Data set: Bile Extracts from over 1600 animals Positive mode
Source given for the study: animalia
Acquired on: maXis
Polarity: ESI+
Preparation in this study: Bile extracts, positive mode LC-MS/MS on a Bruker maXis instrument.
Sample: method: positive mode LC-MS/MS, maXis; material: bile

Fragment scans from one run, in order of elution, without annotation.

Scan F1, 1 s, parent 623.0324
287.947: 4.9
289.944: 8.3
290.925: 4.8
331.955: 15.3
351.962: 10.0
353.958: 5.1
393.970: 22.1
395.966: 4.6
413.976: 14.2
415.971: 15.6
455.988: 19.0
457.981: 5.3
475.995: 20.7
477.990: 37.8
540.005: 95.8
541.010: 12.9
558.015: 30.5
623.033: 100.0

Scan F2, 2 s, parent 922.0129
921.732: 7.2
921.823: 6.7
921.970: 57.6
922.014: 100.0

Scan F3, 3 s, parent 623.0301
269.938: 4.9
287.946: 5.4
289.941: 7.3
331.951: 10.3
351.954: 7.0
353.954: 5.9
393.969: 21.5
413.977: 12.9
415.970: 11.4
455.985: 20.8
457.987: 7.4
475.991: 20.8
477.988: 37.8
478.981: 4.5
540.007: 96.0
541.008: 11.8
558.018: 34.5
623.032: 100.0

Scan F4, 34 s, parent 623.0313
289.942: 7.1
291.939: 5.2
331.952: 10.7
351.957: 9.2
352.944: 5.2
353.953: 5.8
373.964: 5.3
393.969: 23.4
413.973: 14.7
415.970: 12.4
455.986: 23.2
475.993: 24.8
477.989: 37.8
478.982: 5.4
540.006: 100.0
541.011: 12.1
558.014: 32.7
623.031: 88.3

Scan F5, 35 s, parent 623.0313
289.939: 6.1
329.958: 5.3
331.953: 12.9
351.958: 9.5
353.955: 6.1
373.966: 6.1
393.971: 22.5
413.974: 17.0
415.975: 18.3
455.986: 21.2
457.986: 7.1
475.996: 27.4
477.989: 45.0
540.006: 100.0
541.009: 11.4
558.017: 29.8
559.024: 5.4
623.032: 98.4

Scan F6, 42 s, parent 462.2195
120.069: 8.8
120.088: 6.9
130.093: 6.6
148.057: 8.7
157.114: 10.7
157.139: 16.3
159.080: 14.7
183.115: 7.0
185.080: 6.6
186.140: 7.2
187.076: 8.8
201.127: 100.0
202.126: 10.7
205.082: 7.1
215.140: 6.1
216.100: 35.5
229.125: 8.2
231.076: 8.1

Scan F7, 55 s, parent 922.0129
204.100: 5.3
621.983: 5.1
622.023: 5.5
922.021: 100.0

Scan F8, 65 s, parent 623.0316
269.937: 6.0
289.943: 6.2
331.951: 11.7
351.963: 9.4
373.965: 6.8
393.971: 19.6
395.969: 5.8
413.976: 16.3
415.972: 14.2
455.987: 20.7
457.980: 6.1
475.996: 24.4
477.987: 41.3
478.987: 5.0
540.006: 100.0
541.008: 12.4
558.020: 35.7
623.031: 95.1

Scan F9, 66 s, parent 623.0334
125.994: 5.9
289.942: 6.5
331.953: 14.9
351.957: 8.9
353.959: 6.2
373.965: 6.4
393.971: 25.8
395.967: 5.9
413.973: 14.4
415.968: 14.9
455.986: 19.7
457.981: 5.8
475.992: 22.4
477.990: 38.5
540.006: 100.0
541.007: 12.1
558.017: 34.2
623.032: 97.9

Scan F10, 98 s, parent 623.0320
125.995: 5.7
289.942: 9.3
290.923: 5.0
331.952: 11.7
351.957: 7.5
353.955: 5.6
393.971: 23.9
395.964: 5.1
413.977: 14.2
415.970: 15.4
455.986: 19.6
457.980: 5.9
475.992: 22.4
477.987: 40.6
540.005: 100.0
541.009: 10.4
558.018: 35.3
623.032: 97.9

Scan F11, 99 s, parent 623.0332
269.934: 5.8
289.943: 7.5
329.959: 5.2
331.954: 14.0
351.951: 7.4
353.952: 5.5
393.968: 25.0
413.974: 17.2
415.969: 17.1
455.988: 22.1
457.974: 7.0
475.992: 21.9
477.989: 44.1
478.980: 6.1
540.005: 100.0
541.011: 13.8
558.014: 35.0
623.030: 95.8

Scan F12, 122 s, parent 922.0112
300.117: 5.8
323.096: 5.2
514.110: 5.2
746.142: 4.5
848.550: 4.9
922.017: 100.0

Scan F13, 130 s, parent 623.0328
269.939: 6.7
289.940: 6.0
329.960: 5.5
331.953: 10.8
351.957: 8.1
353.954: 6.0
393.970: 25.6
413.973: 17.4
415.972: 12.7
455.987: 21.1
457.985: 6.6
475.994: 22.9
477.988: 39.3
478.977: 5.0
540.005: 100.0
541.006: 15.1
558.017: 38.6
623.032: 94.2

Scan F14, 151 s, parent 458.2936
116.069: 12.0
120.086: 12.8
129.104: 18.7
133.065: 20.9
136.079: 10.2
141.104: 10.8
144.105: 14.5
159.063: 11.0
185.168: 100.0
197.128: 13.6
199.178: 20.1
203.097: 12.0
213.159: 40.3
214.160: 11.7
227.102: 19.7
229.121: 17.8
231.097: 14.2
246.145: 26.5

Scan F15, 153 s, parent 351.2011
116.072: 5.7
120.060: 8.6
120.084: 9.8
129.105: 56.8
145.065: 8.2
147.116: 8.7
193.094: 5.9
201.123: 6.1
217.138: 6.7
218.148: 9.7
222.120: 10.9
226.154: 19.2
240.136: 23.3
241.137: 6.2
244.162: 7.3
262.159: 7.0
315.203: 12.2
349.183: 100.0

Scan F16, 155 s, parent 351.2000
120.081: 15.0
129.104: 20.4
130.095: 3.8
139.094: 3.4
159.111: 4.8
175.122: 3.7
183.111: 3.7
217.136: 3.4
218.153: 7.1
222.122: 5.2
223.109: 3.8
226.158: 8.9
240.133: 12.6
304.171: 5.4
315.204: 7.5
349.072: 3.7
349.109: 4.2
349.182: 100.0

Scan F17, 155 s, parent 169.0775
115.058: 13.9
128.055: 2.1
142.050: 2.4
142.071: 3.6
143.069: 3.0
151.078: 2.1
169.077: 100.0

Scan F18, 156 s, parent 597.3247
129.068: 12.1
129.107: 6.9
147.118: 25.8
175.121: 6.3
192.101: 9.3
213.066: 6.1
213.085: 11.8
226.157: 32.2
227.132: 6.8
240.092: 7.6
244.165: 100.0
245.169: 13.0
255.147: 10.9
260.123: 6.7
287.157: 6.3
301.069: 7.2
422.220: 6.9
597.330: 42.7

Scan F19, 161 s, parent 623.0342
125.994: 5.0
287.949: 6.0
289.939: 7.7
291.940: 5.5
331.951: 12.3
351.959: 10.5
393.970: 25.5
413.978: 15.0
415.973: 17.3
455.987: 21.0
457.983: 7.6
475.992: 22.6
477.992: 39.0
478.985: 5.0
540.005: 100.0
541.001: 11.0
558.016: 38.1
623.031: 84.8

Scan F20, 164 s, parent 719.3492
153.104: 8.9
181.095: 9.9
213.158: 23.0
245.097: 93.0
246.100: 13.2
247.096: 7.0
263.109: 19.0
296.163: 20.0
296.197: 7.3
360.158: 100.0
361.170: 26.7
362.131: 7.8
443.194: 11.5
457.240: 7.7
540.264: 7.6
591.336: 12.0
655.339: 7.3
719.351: 11.8

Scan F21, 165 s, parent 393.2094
110.071: 6.7
112.092: 4.7
120.086: 8.8
129.057: 5.9
136.076: 13.7
147.044: 4.7
166.087: 9.7
167.079: 7.3
175.122: 4.7
185.162: 5.6
189.111: 4.9
190.104: 5.1
197.110: 5.5
201.122: 4.9
254.128: 5.0
265.120: 5.3
268.107: 6.1
393.205: 100.0

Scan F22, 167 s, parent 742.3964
171.118: 10.7
181.099: 66.9
199.105: 24.3
201.130: 14.4
245.113: 100.0
268.132: 12.5
280.162: 39.2
298.175: 25.2
344.189: 11.6
367.196: 13.7
381.210: 39.5
382.217: 15.9
399.228: 12.7
470.292: 12.8
480.283: 40.0
481.281: 14.9
498.268: 25.5
499.305: 13.7

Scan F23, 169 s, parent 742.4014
173.138: 12.7
181.098: 72.2
199.110: 48.7
245.114: 100.0
246.114: 18.8
252.166: 16.4
268.134: 18.4
270.180: 17.6
280.162: 51.5
298.178: 25.6
344.179: 13.8
381.212: 38.5
399.219: 13.4
452.277: 12.8
480.279: 48.7
498.291: 31.0
499.304: 13.4
542.280: 18.4

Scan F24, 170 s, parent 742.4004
181.099: 52.2
199.108: 31.4
201.125: 11.7
245.113: 100.0
268.124: 17.5
270.183: 12.0
280.165: 49.7
298.175: 21.7
381.212: 44.8
382.213: 9.2
385.215: 10.3
399.222: 12.8
452.285: 9.5
470.301: 12.8
480.282: 33.8
481.285: 10.1
498.293: 26.7
542.272: 8.6

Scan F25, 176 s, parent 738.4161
133.063: 11.1
155.064: 6.0
155.083: 11.8
226.158: 10.5
232.128: 11.5
240.136: 7.7
254.150: 32.7
344.181: 5.0
353.226: 9.6
369.176: 21.1
386.204: 100.0
387.200: 16.7
493.264: 6.6
499.288: 6.0
578.339: 4.9
578.378: 5.7
606.359: 14.4
607.367: 8.7

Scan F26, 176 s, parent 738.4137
129.104: 6.2
133.065: 7.1
155.083: 18.6
226.157: 14.3
232.131: 11.3
240.132: 8.9
254.151: 37.3
289.146: 5.7
335.209: 9.3
353.216: 10.6
369.175: 25.2
370.182: 6.4
386.202: 100.0
387.202: 22.9
499.297: 7.7
606.359: 23.4
607.366: 8.5
738.418: 36.7

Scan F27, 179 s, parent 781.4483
185.167: 9.7
199.111: 11.6
213.160: 35.8
226.119: 30.2
227.103: 51.0
244.128: 34.9
258.111: 8.8
312.222: 8.2
327.161: 8.9
355.159: 100.0
356.163: 18.0
453.199: 9.9
454.225: 9.2
470.223: 82.5
471.225: 22.7
569.284: 9.3
666.382: 9.7
781.455: 10.2

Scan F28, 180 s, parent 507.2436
110.071: 7.2
116.073: 16.5
120.084: 18.0
129.106: 7.6
136.078: 50.4
146.060: 6.1
187.081: 6.4
188.071: 8.0
191.078: 6.5
226.117: 6.1
229.154: 6.1
233.094: 13.6
249.160: 7.6
251.105: 100.0
252.103: 13.6
261.090: 6.7
278.112: 18.0
279.090: 19.3

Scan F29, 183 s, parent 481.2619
110.074: 9.4
114.072: 4.6
116.071: 4.2
120.085: 8.5
129.103: 9.1
136.079: 11.4
157.105: 4.2
173.128: 4.4
181.107: 4.8
191.121: 5.5
195.114: 4.3
201.089: 3.9
201.122: 4.6
222.120: 4.1
247.107: 4.4
261.147: 5.4
369.182: 4.0
481.256: 100.0

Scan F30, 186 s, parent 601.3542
116.076: 6.3
143.122: 6.1
157.100: 12.4
177.091: 15.6
185.092: 22.8
186.097: 7.9
187.142: 10.1
197.129: 21.4
211.118: 5.4
211.143: 5.1
213.159: 5.5
215.140: 20.2
243.134: 5.1
256.131: 5.5
274.090: 6.0
274.138: 100.0
275.140: 12.5
387.222: 7.1

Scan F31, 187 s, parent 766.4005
110.071: 9.0
157.103: 7.3
183.115: 12.7
185.096: 21.1
186.090: 8.0
201.122: 13.5
219.135: 15.1
223.106: 6.7
252.138: 13.3
270.146: 53.5
288.156: 17.1
298.177: 11.0
316.184: 100.0
317.190: 16.7
324.151: 9.0
423.229: 9.5
433.206: 9.8
479.248: 8.8

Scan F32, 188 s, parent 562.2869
116.078: 8.1
120.083: 11.0
141.103: 7.4
157.136: 7.8
166.085: 9.7
169.098: 7.4
185.093: 58.6
186.097: 8.3
213.087: 100.0
214.086: 11.5
231.100: 11.2
235.108: 11.2
281.114: 30.7
360.160: 6.9
378.163: 78.1
379.161: 13.6
380.174: 6.7
449.209: 7.8

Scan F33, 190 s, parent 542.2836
110.076: 16.3
120.085: 28.8
129.105: 26.3
136.080: 24.4
156.079: 14.1
169.135: 20.0
175.120: 17.9
183.117: 16.7
187.073: 100.0
197.124: 29.0
201.126: 17.8
205.087: 16.2
213.065: 22.2
215.141: 32.0
243.136: 47.0
298.134: 17.9
300.138: 21.5
539.256: 18.9

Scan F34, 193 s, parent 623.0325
125.995: 5.9
289.939: 7.7
290.924: 6.7
311.946: 5.2
329.960: 5.3
331.952: 13.5
351.961: 9.8
393.969: 26.5
413.978: 14.7
415.971: 14.1
455.987: 24.3
457.985: 6.6
475.991: 22.3
477.990: 40.6
540.006: 100.0
541.011: 14.1
558.016: 36.0
623.032: 93.0

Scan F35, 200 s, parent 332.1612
98.105: 9.2
128.050: 6.6
129.105: 6.6
132.050: 17.4
145.044: 8.3
145.080: 17.7
146.059: 100.0
147.065: 10.6
151.073: 7.7
156.063: 6.7
157.079: 9.3
173.067: 16.1
184.043: 6.8
194.142: 7.5
201.068: 11.4
241.137: 11.0
245.050: 7.4
269.131: 12.0

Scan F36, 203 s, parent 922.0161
183.148: 10.1
197.129: 7.4
235.081: 7.7
244.135: 6.8
249.148: 6.7
249.177: 7.0
300.140: 8.6
342.173: 10.5
343.174: 7.8
358.179: 9.1
374.161: 6.5
463.247: 7.8
536.266: 23.4
537.257: 7.9
573.655: 7.0
790.013: 7.9
829.415: 6.3
922.022: 100.0

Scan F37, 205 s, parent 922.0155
116.078: 10.1
237.120: 6.8
244.127: 7.5
245.118: 11.4
249.153: 9.3
252.135: 7.3
301.119: 7.3
331.144: 8.9
332.156: 9.8
362.286: 6.6
440.251: 10.5
499.215: 6.8
536.216: 6.6
536.292: 10.3
610.319: 6.7
642.209: 6.7
806.413: 12.7
922.022: 100.0

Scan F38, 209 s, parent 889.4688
181.099: 26.8
199.109: 26.5
227.102: 36.4
268.129: 9.7
270.181: 11.6
280.164: 36.0
298.172: 20.0
381.215: 31.6
385.189: 7.6
392.181: 100.0
393.176: 17.6
399.226: 12.1
470.288: 8.6
480.282: 41.3
481.285: 11.5
491.254: 8.1
498.294: 21.4
689.349: 10.7

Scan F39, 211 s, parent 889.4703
181.100: 24.5
199.107: 35.5
227.106: 31.8
268.127: 9.7
277.119: 9.3
280.166: 32.4
298.177: 14.3
367.192: 11.6
381.214: 35.4
382.207: 9.0
392.179: 100.0
393.184: 25.0
470.289: 12.9
480.278: 25.1
481.278: 10.4
498.279: 13.2
689.344: 15.3
690.346: 9.7

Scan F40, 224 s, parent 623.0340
287.950: 6.2
289.940: 6.7
331.955: 11.4
351.961: 8.5
352.942: 5.6
373.967: 5.0
393.968: 22.8
395.967: 5.5
413.978: 15.1
415.973: 15.1
455.988: 22.0
457.982: 6.3
475.993: 22.9
477.990: 44.1
540.006: 100.0
541.010: 12.8
558.019: 35.2
623.033: 89.3

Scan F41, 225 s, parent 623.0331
287.948: 5.5
289.945: 8.0
331.955: 15.0
351.957: 7.8
353.956: 5.2
393.971: 22.5
395.965: 5.3
413.976: 18.6
415.970: 12.6
455.986: 19.4
457.984: 6.3
475.997: 20.8
477.989: 38.6
478.987: 5.0
540.005: 100.0
541.009: 11.9
558.018: 35.4
623.032: 89.1

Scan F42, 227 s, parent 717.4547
116.070: 13.9
136.079: 18.3
199.180: 53.5
213.160: 28.3
227.175: 100.0
228.180: 21.8
249.127: 10.3
249.160: 13.2
250.167: 11.6
277.154: 21.9
279.135: 23.4
326.241: 98.6
327.248: 21.2
390.236: 20.8
411.329: 13.0
439.311: 20.1
489.299: 13.3
574.389: 10.4

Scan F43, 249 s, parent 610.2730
120.084: 3.8
129.107: 3.3
148.007: 4.3
184.073: 3.1
185.091: 3.6
235.120: 3.9
256.012: 10.9
257.014: 3.1
282.946: 5.4
284.942: 7.1
300.949: 4.4
554.249: 3.6
558.291: 8.8
572.252: 4.6
574.268: 3.1
576.293: 6.1
592.248: 3.4
610.269: 100.0

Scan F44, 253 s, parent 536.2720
112.116: 10.0
120.087: 11.7
136.075: 11.8
148.005: 35.5
149.993: 9.8
165.101: 7.6
229.155: 7.6
359.227: 8.6
375.230: 11.6
393.191: 9.4
393.232: 36.1
411.252: 100.0
412.254: 25.6
413.244: 9.8
463.247: 8.7
482.236: 11.5
518.254: 19.3
536.265: 35.6

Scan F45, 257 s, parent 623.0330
125.993: 4.1
287.948: 4.6
289.942: 5.7
331.954: 10.2
351.958: 7.6
353.956: 4.5
393.970: 19.1
395.969: 4.4
413.977: 14.7
415.974: 14.8
455.988: 16.4
457.982: 5.5
475.995: 22.2
477.990: 38.1
540.007: 100.0
541.011: 11.4
558.018: 29.9
623.032: 95.9

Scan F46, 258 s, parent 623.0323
269.939: 5.2
287.949: 5.1
289.943: 7.5
331.954: 11.6
351.959: 9.0
353.956: 5.6
373.965: 5.2
393.971: 25.4
413.977: 15.2
415.972: 15.4
455.987: 18.2
457.981: 6.7
475.993: 25.3
477.989: 36.4
540.005: 100.0
541.011: 13.0
558.018: 32.7
623.032: 94.1

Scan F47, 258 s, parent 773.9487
126.024: 2.1
208.062: 2.1
227.145: 1.9
319.238: 3.5
337.251: 15.7
338.253: 4.5
462.265: 100.0
463.268: 29.2
464.265: 9.4
465.269: 2.5
480.274: 42.9
481.281: 11.2
482.274: 3.2
498.287: 23.5
499.289: 9.4
500.296: 1.8
516.297: 7.8
517.303: 2.8

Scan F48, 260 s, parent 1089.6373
462.265: 16.2
463.267: 4.2
480.280: 6.5
498.288: 5.2
502.298: 35.3
503.302: 11.7
516.298: 4.4
520.308: 100.0
521.312: 33.7
522.313: 8.4
538.319: 41.8
539.323: 13.7
540.319: 4.3
556.328: 52.3
557.332: 21.4
558.333: 5.9
574.338: 25.8
575.342: 8.1

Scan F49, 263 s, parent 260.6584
108.012: 13.2
119.090: 11.0
126.025: 100.0
127.029: 14.1
131.088: 11.8
145.104: 22.7
147.119: 23.5
159.120: 28.2
173.133: 11.0
185.136: 19.7
199.148: 19.1
201.161: 14.8
211.153: 13.7
213.162: 18.2
227.180: 16.7
239.182: 10.4
253.197: 14.4
254.203: 11.7

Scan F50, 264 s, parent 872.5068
502.300: 29.2
503.300: 10.1
520.308: 68.4
521.310: 25.0
522.310: 6.7
538.321: 26.7
539.318: 7.3
542.296: 3.9
556.327: 35.4
557.337: 10.8
558.333: 4.1
560.304: 9.0
574.338: 16.2
578.315: 22.1
579.316: 8.4
596.322: 100.0
597.330: 35.1
598.325: 12.1

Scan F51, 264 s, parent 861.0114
236.059: 3.6
253.193: 4.2
264.090: 2.8
377.274: 3.5
502.298: 38.2
503.300: 13.8
504.297: 5.0
520.308: 100.0
521.311: 35.3
522.310: 10.3
538.317: 42.9
539.321: 13.8
540.321: 4.3
556.330: 52.2
557.332: 20.3
558.334: 5.5
574.339: 27.7
575.346: 8.5

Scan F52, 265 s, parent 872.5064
253.194: 5.2
502.295: 26.0
503.303: 7.5
520.309: 69.4
521.310: 24.5
522.309: 7.5
538.321: 23.6
539.322: 9.1
556.329: 27.3
557.336: 8.7
560.300: 9.6
574.335: 12.5
575.346: 6.0
578.315: 21.9
579.311: 9.6
596.323: 100.0
597.326: 36.1
598.327: 10.1

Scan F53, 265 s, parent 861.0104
236.057: 3.4
253.194: 4.6
377.283: 4.1
502.297: 38.5
503.300: 13.0
504.302: 3.6
520.307: 100.0
521.313: 32.7
522.312: 11.0
538.320: 42.8
539.322: 10.5
540.321: 4.7
556.329: 54.1
557.332: 19.8
558.339: 4.8
574.267: 3.8
574.341: 29.3
575.340: 7.4

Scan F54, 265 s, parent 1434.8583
502.287: 5.3
520.305: 22.0
521.314: 6.5
522.299: 3.4
538.317: 18.8
539.318: 7.6
540.298: 3.6
556.328: 70.6
557.336: 24.0
558.329: 11.1
574.341: 100.0
575.345: 33.7
576.347: 11.9
596.328: 4.7
1147.687: 44.3
1148.676: 28.2
1149.690: 17.5
1150.702: 5.5

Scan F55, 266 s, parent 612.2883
110.080: 1.0
199.997: 1.0
213.073: 0.9
237.997: 1.0
253.188: 1.1
256.015: 7.7
281.271: 1.1
538.251: 1.1
542.271: 1.0
556.230: 1.1
556.264: 1.7
557.244: 1.1
558.250: 1.2
576.262: 1.5
594.275: 9.5
595.283: 2.5
610.190: 0.9
612.287: 100.0

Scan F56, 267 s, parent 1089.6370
253.194: 6.9
264.093: 6.6
462.257: 7.2
502.243: 10.5
502.297: 42.1
503.305: 10.2
520.182: 5.4
520.306: 100.0
521.235: 5.9
521.310: 26.7
522.305: 14.1
538.319: 32.7
539.316: 12.4
556.225: 5.5
556.328: 38.7
557.323: 13.6
574.340: 13.1
596.321: 6.5

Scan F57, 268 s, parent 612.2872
148.007: 1.8
256.018: 7.7
258.020: 1.1
367.174: 1.0
461.175: 1.0
507.233: 0.9
538.264: 1.0
556.241: 0.9
559.282: 1.7
574.238: 0.9
576.272: 1.1
578.292: 1.3
594.283: 6.3
595.254: 1.3
595.293: 1.3
596.263: 1.1
610.264: 1.0
612.288: 100.0

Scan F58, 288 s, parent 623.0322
274.928: 4.1
287.944: 4.5
289.946: 6.1
331.953: 11.9
351.959: 7.9
352.944: 4.3
393.972: 22.5
413.978: 16.1
415.971: 16.5
455.988: 24.9
457.981: 6.6
475.991: 20.0
477.989: 38.6
478.984: 4.8
540.005: 100.0
541.008: 12.8
558.016: 39.0
623.032: 98.7

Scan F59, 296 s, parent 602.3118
140.078: 1.8
226.008: 3.2
321.059: 1.6
377.229: 3.2
381.257: 1.6
383.224: 3.2
501.220: 1.6
504.321: 2.1
544.266: 2.4
558.274: 2.3
561.278: 1.6
566.283: 1.9
582.297: 1.6
596.253: 1.8
597.279: 2.3
600.217: 3.3
600.289: 4.5
602.307: 100.0

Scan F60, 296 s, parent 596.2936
148.006: 10.9
159.092: 2.9
187.099: 2.5
199.950: 2.3
256.015: 4.5
281.249: 3.8
377.193: 2.2
524.253: 3.1
525.286: 2.6
526.296: 3.5
542.273: 5.3
560.244: 5.0
561.297: 3.3
562.287: 3.0
578.223: 2.3
578.278: 12.1
579.283: 6.1
596.296: 100.0
